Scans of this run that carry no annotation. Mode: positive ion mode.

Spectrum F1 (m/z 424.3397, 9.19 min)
424.3407 100; 368.1996 13; 359.8524 9; 343.1897 7; 144.0979 7
125.0010 6; 368.1698 6; 319.3818 6; 157.0288 6; 367.1898 5
369.1989 5; 162.1092 5; 240.0402 5; 349.8243 5; 295.1806 5
262.2442 5; 311.8806 5

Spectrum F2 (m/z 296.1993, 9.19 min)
296.2016 100; 185.0814 60; 184.0763 59; 186.0855 23; 159.0612 20
168.0830 10; 214.9179 9; 198.0896 7; 267.9025 7; 172.0763 7
250.9297 6; 270.9166 6; 269.9181 5; 160.0576 5; 260.8963 5

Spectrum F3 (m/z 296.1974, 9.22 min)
296.2005 100; 184.0716 46; 185.0791 42; 159.0664 21; 232.9256 13
172.0785 11; 214.9165 11; 154.9426 9; 186.0790 8; 168.0838 7
140.9194 7; 241.0985 7; 158.9395 6; 210.9633 5; 183.0679 5
160.0781 5

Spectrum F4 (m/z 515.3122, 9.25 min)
313.2716 100; 146.9811 76; 515.3094 69; 459.2393 39; 460.2465 23
257.2457 22; 314.2751 16; 460.2010 16; 334.9636 15; 240.0880 14
460.4888 13; 491.7294 13

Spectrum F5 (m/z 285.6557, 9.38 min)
184.0694 100; 277.1547 70; 162.9466 49; 268.1484 47; 159.0619 41
210.9736 40; 104.1066 39; 180.9567 39; 136.9281 35; 186.0885 27
192.9458 24; 198.9712 24; 228.9801 24; 112.9864 22; 154.9397 21
172.0746 21; 269.9212 21; 236.9799 19; 185.0787 18; 118.9234 18
240.0225 17; 272.0568 17

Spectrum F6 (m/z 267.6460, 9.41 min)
184.0727 100; 112.9889 73; 162.9457 60; 180.9593 45; 104.1027 32
149.0349 31; 158.0389 29; 210.9653 29; 136.9300 29; 192.9594 26
240.0958 25; 125.0037 22; 118.9188 21; 130.9900 21; 236.9872 19
130.0268 17; 154.9395 15; 228.9559 15; 228.9803 14; 185.0765 13
198.9594 13; 240.0333 13

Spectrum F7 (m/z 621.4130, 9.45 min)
621.4119 100; 184.0652 9; 618.8759 8; 419.1749 8; 459.2074 7
459.2534 7; 619.8690 6; 518.2781 5; 162.9513 5; 343.1703 5

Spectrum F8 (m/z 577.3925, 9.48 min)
577.3842 100; 534.3097 8; 162.9456 7

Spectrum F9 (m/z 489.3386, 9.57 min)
489.3370 100; 446.8396 4; 192.9609 4; 466.7685 4

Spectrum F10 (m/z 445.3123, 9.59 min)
445.3091 100; 377.0958 10; 387.8919 9; 443.2075 6; 339.2322 5
341.2555 5; 426.3145 5; 379.0930 5

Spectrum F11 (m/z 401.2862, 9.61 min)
401.2859 100; 144.0904 10; 184.0745 9; 339.2194 9; 343.1898 8
136.9352 8; 347.1169 7; 331.2155 7; 95.0826 7; 370.7638 6
351.1313 6; 162.9363 6; 382.2435 6; 321.1750 6; 380.0733 6
334.9096 6; 361.2042 6; 347.0781 5

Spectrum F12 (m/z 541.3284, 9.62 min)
485.2593 100; 541.3227 73; 104.1056 42; 498.4931 28; 146.9802 25
475.2094 22; 509.9923 20; 486.2747 20; 522.3504 20; 184.0721 18
504.3291 15; 500.9959 13; 308.9237 12; 441.2502 12; 162.9314 11
339.2863 11; 507.1997 10; 240.0937 9; 458.2193 9; 522.2881 8
333.6523 8

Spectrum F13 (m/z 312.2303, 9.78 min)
312.2331 100; 159.0644 23; 310.2136 12; 172.0750 11; 160.0665 8
198.0824 8; 290.8921 7; 270.9035 6; 252.9082 5; 136.9365 5
267.9193 5; 308.8992 5

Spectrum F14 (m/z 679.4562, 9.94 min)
679.4599 100; 104.1080 5

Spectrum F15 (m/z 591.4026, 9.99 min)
591.4047 100; 430.7982 6

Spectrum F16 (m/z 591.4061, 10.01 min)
591.4067 100; 478.3156 3

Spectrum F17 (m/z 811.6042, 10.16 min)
184.0728 100; 807.5667 15; 809.5903 14; 808.5756 14; 125.0042 13
185.0741 11; 146.9824 10; 809.5527 10; 627.5120 9; 763.4633 6
207.9785 6; 807.6517 5

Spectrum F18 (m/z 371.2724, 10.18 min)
371.2760 100; 180.9572 7; 317.8730 4; 329.8924 4; 336.8653 4

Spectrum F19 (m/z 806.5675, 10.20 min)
184.0718 100; 806.5640 44; 146.9774 10; 124.9976 9; 186.0715 9
804.5658 6; 185.0766 5

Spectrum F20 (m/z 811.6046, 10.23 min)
184.0710 100; 808.5612 18; 185.0742 12; 809.5889 12; 807.5627 11
807.4888 8; 123.1227 8; 625.4644 8; 604.5076 7; 808.4777 7
627.5143 6; 809.4981 6; 124.9975 6; 186.0791 5

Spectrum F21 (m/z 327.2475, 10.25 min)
327.2484 100; 186.2226 30; 257.1394 12; 323.2320 11; 159.0698 10
286.3177 9; 187.2185 9; 275.1173 9; 136.9321 6; 292.8914 6
186.0945 5; 174.9519 5

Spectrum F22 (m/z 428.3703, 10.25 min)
428.3714 100; 398.8652 8; 385.1916 8; 311.1906 8; 369.2759 7
162.9460 6; 313.2114 6; 343.1766 6; 163.0120 5; 340.2376 5
375.1932 5; 311.2699 5

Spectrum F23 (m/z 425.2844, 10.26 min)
343.1912 100; 367.1884 27; 423.7649 21; 164.0158 20; 345.2034 20
369.1951 20; 344.1906 20; 359.8499 19; 124.9907 19; 337.2138 19
361.1691 18; 136.9299 18; 361.2115 16; 369.3025 15; 368.1974 15
313.1849 15; 163.0157 14; 123.1190 13; 240.0261 12; 386.7617 12
319.1866 12

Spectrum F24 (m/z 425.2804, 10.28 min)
343.1928 100; 367.1933 66; 308.9040 30; 125.0025 29; 180.9564 22
385.2072 22; 320.3864 21; 360.8413 20; 362.8652 19; 319.1867 18
339.2154 17; 368.1913 17; 347.1814 16; 423.7596 16; 344.2016 16
162.9439 16; 369.2138 15; 361.2021 14; 95.0826 14; 283.1394 14
369.2915 13; 371.1958 13

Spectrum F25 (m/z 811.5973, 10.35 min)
184.0721 100; 808.5911 17; 808.5648 16; 809.5862 14; 146.9825 10
185.0719 10; 807.5129 7; 573.4292 7; 549.4658 5; 124.9934 5
627.5488 5; 603.4695 5; 807.5841 5; 603.5473 4; 550.3019 4
809.4879 4

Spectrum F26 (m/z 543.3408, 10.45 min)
487.2761 100; 543.3396 56; 341.2897 33; 104.1096 27; 146.9766 26
488.2782 16; 498.4875 16; 510.4662 14; 480.4643 14; 459.1915 12
524.3946 11; 488.2379 11; 507.4995 11; 499.0079 11; 477.2309 10
534.2732 10; 506.3133 10; 443.2501 10; 495.2387 10; 506.3723 9
503.2306 9; 184.0692 9

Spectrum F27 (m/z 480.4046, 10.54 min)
480.4028 100; 477.2748 7; 341.2994 5

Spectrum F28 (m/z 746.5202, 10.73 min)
184.0726 100; 744.5709 18; 602.5216 9; 601.5197 8; 185.0743 8
478.3285 8; 603.5452 6; 239.2383 6; 603.4738 5; 390.2674 5
742.5432 5; 390.2340 5; 124.9867 5; 361.2686 5; 743.5287 4
743.2906 4

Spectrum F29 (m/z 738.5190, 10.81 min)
184.0725 100; 735.5546 43; 734.5596 36; 734.5085 25; 736.5493 22
185.0767 17; 186.0741 9; 601.5082 9; 551.5051 6; 725.4709 6
734.9105 4

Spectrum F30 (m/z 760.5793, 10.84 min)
184.0722 100; 760.5789 50; 758.5585 16; 185.0716 10; 756.5163 6
757.5471 6; 757.4678 5; 756.5734 4; 146.9766 4; 124.9955 4
623.5094 3; 754.5177 3; 98.9831 2; 239.2272 2

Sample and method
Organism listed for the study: Mus musculus
Instrument: maXis 4G
Material: lung tissue
Clinical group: diseased lung
Study: Subset of metabolome from diseased human lung for protocol example
